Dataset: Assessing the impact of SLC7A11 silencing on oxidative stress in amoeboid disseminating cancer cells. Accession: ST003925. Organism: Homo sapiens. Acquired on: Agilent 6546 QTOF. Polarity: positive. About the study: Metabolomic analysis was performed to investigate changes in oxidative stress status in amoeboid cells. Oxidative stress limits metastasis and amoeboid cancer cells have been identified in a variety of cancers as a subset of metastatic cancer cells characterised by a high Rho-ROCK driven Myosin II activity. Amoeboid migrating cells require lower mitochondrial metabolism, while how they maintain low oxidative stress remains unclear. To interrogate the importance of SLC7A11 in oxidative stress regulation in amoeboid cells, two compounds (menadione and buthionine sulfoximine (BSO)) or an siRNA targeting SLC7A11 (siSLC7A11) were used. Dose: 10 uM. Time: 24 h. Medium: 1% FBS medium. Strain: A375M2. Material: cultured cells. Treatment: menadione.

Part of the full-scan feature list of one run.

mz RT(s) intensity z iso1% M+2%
247.072 491 2.0e4 - - -
1385.372 491 8.6e3 2 111 -
126.061 491 8.3e3 - - -
129.994 491 8.2e3 - - -
1475.354 491 7.7e3 - - -
108.043 491 7.3e3 - - -
433.743 491 6.2e3 - - -
162.020 491 5.9e3 - - -
433.571 491 5.5e3 3 74 -
184.041 492 3.6e4 - - -
230.046 492 2.4e4 - - -
768.531 492 1.9e4 1 56 -
1297.891 492 1.8e4 1 53 -
869.265 492 1.4e4 1 30 -
433.484 492 1.1e4 3 40 -
433.459 492 9.9e3 3 42 -
185.036 492 9.8e3 - - -
114.000 492 9.0e3 - - -
107.059 492 7.9e3 - - -
156.010 492 7.8e3 - - -
433.555 492 6.7e3 - - -
136.038 492 6.6e3 - - -
433.790 492 6.1e3 - - -
187.059 492 6.1e3 - - -
1601.435 492 6.0e3 - - -
289.064 493 2.8e4 1 15 -
1514.957 493 1.8e4 1 33 -
1513.454 493 1.5e4 1 136 69
361.104 493 1.2e4 - - -
433.433 493 9.9e3 3 53 -
187.052 493 7.3e3 - - -
257.075 493 6.9e3 - - -
1308.880 493 6.0e3 1 84 -
188.036 493 5.9e3 - - -
433.682 493 5.7e3 - - -
433.381 494 2.1e4 - - -
904.213 494 2.0e4 - - -
340.093 494 2.0e4 1 22 -
331.112 494 1.8e4 1 19 -
128.033 494 1.6e4 - - -
1335.336 494 1.5e4 - - -
510.172 494 1.0e4 - - -
266.093 494 6.1e3 - - -
1337.340 494 6.1e3 - - -
179.047 494 6.0e3 - - -
1524.943 494 5.7e3 2 102 -
160.021 495 2.1e4 - - -
866.324 495 1.5e4 - - -
1042.227 495 1.4e4 - - -
233.057 495 1.1e4 - - -
463.190 495 1.0e4 - - -
129.073 495 8.6e3 - - -
1511.299 495 8.3e3 1 81 -
339.200 495 8.2e3 - - -
183.057 495 8.1e3 - - -
1601.933 495 7.6e3 2 115 -
1386.873 495 7.2e3 - - -
828.090 495 6.4e3 - - -
102.054 495 6.2e3 - - -
130.049 496 3.6e4 - - -
158.034 496 3.4e4 1 15 -
1513.956 496 2.4e4 - - -
258.088 496 2.0e4 - - -
259.073 496 1.7e4 - - -
313.100 496 8.7e3 - - -
231.041 496 7.4e3 - - -
213.067 496 7.0e3 - - -
145.060 496 6.9e3 - - -
204.066 496 6.6e3 - - -
433.740 496 6.4e3 - - -
1309.381 496 6.3e3 1 63 -
229.062 496 5.9e3 - - -
827.927 496 5.5e3 - - -
1473.353 497 1.8e4 1 69 -
160.041 497 1.6e4 - - -
724.504 497 1.3e4 1 39 -
129.065 497 1.1e4 - - -
905.211 497 1.1e4 1 41 25
1336.339 497 9.7e3 - - -
114.008 497 7.8e3 - - -
332.106 497 6.9e3 - - -
709.796 497 6.2e3 - - -
172.041 497 5.5e3 - - -
369.210 498 2.7e4 1 25 -
1079.172 498 2.5e4 1 41 23
362.756 498 1.9e4 2 53 -
1043.226 498 7.7e3 - - -
1495.330 498 6.5e3 1 85 -
1321.367 498 6.3e3 - - -
398.096 498 6.1e3 - - -
353.216 498 6.1e3 - - -
1065.192 498 5.7e3 - - -
521.303 499 3.4e4 1 32 -
197.988 499 1.5e4 - - -
536.267 499 1.2e4 - - -
909.221 499 1.0e4 - - -
476.208 499 8.9e3 - - -
326.075 499 8.7e3 - - -
1101.152 499 8.5e3 - - -
438.091 499 8.4e3 - - -
294.103 499 8.2e3 - - -
633.058 499 8.2e3 - - -
144.064 499 6.6e3 - - -
531.165 499 6.2e3 - - -
228.082 499 6.1e3 - - -
396.257 500 3.2e4 1 23 -
477.098 500 2.2e4 1 29 -
823.007 500 1.4e4 1 25 -
653.059 500 1.4e4 1 20 -
844.985 500 9.1e3 - - -
257.054 500 9.1e3 - - -
684.991 500 8.1e3 - - -
562.177 500 6.2e3 - - -
860.954 500 5.9e3 - - -
669.025 501 1.3e4 - - -
244.061 501 7.7e3 - - -
499.080 501 5.9e3 - - -
691.007 501 5.7e3 - - -
181.095 502 1.2e4 - - -
727.515 502 9.9e3 - - -
109.062 502 6.7e3 - - -
102.090 503 3.4e4 1 8 -
123.116 503 2.9e4 - - -
469.360 503 2.1e4 1 30 -
768.531 503 2.0e4 1 54 -
327.152 503 1.5e4 - - -
848.768 503 1.1e4 2 74 -
727.657 503 1.1e4 - - -
849.100 503 8.3e3 - - -
727.801 503 7.8e3 - - -
321.149 503 7.1e3 - - -
848.600 503 7.1e3 3 147 -
286.199 503 6.4e3 - - -
804.507 503 5.5e3 - - -
298.094 504 3.2e4 1 16 -
229.153 504 1.2e4 - - -
727.945 504 7.2e3 - - -
728.088 504 6.4e3 - - -
727.506 504 6.0e3 - - -
210.094 504 5.6e3 - - -
209.126 505 2.2e4 1 16 -
286.174 505 2.2e4 1 18 -
198.939 505 1.6e4 1 19 -
275.108 505 1.5e4 1 15 16
1051.706 505 9.7e3 1 66 43
119.034 505 7.8e3 - - -
275.157 505 7.5e3 - - -
390.245 505 6.7e3 - - -
390.879 506 3.6e4 - - -
236.898 506 3.4e4 - - -
453.278 506 1.1e4 - - -
156.064 506 8.3e3 - - -
359.139 506 7.1e3 - - -
848.937 506 6.7e3 3 122 -
372.868 506 6.0e3 - - -
376.891 506 5.6e3 - - -
709.644 507 9.3e3 - - -
218.938 507 9.2e3 - - -
317.119 507 6.7e3 - - -
158.968 507 6.2e3 - - -
760.480 507 5.8e3 - - -
176.970 508 3.3e4 - - -
724.505 508 2.8e4 1 47 16
828.082 508 2.7e4 3 75 -
710.073 508 2.4e4 - - -
709.930 508 2.0e4 - - -
827.915 508 1.9e4 3 150 -
578.361 508 1.6e4 - - -
709.787 508 1.6e4 - - -
710.216 508 1.5e4 - - -
541.344 508 1.3e4 1 27 -
298.868 508 1.3e4 - - -
295.091 508 1.2e4 - - -
397.216 508 1.1e4 - - -
218.888 508 1.1e4 - - -
993.302 508 9.3e3 1 36 -
993.897 508 9.0e3 - - -
710.360 508 8.9e3 - - -
993.497 508 8.5e3 - - -
993.695 508 8.2e3 - - -
827.743 508 7.8e3 - - -
857.407 508 7.5e3 - - -
828.745 508 7.3e3 - - -
834.406 508 6.8e3 - - -
306.189 508 6.3e3 - - -
827.754 508 6.1e3 - - -
710.507 508 5.7e3 - - -
180.928 509 1.6e4 1 21 -
469.005 509 1.5e4 - - -
214.926 509 1.4e4 - - -
335.241 509 1.1e4 - - -
140.949 509 1.0e4 - - -
246.933 509 8.2e3 - - -
239.965 509 5.6e3 - - -
209.090 510 3.6e4 - - -
144.101 510 3.2e4 1 10 -
102.925 510 2.7e4 - - -
116.940 510 2.7e4 - - -
428.826 510 1.8e4 - - -
117.930 510 9.5e3 - - -
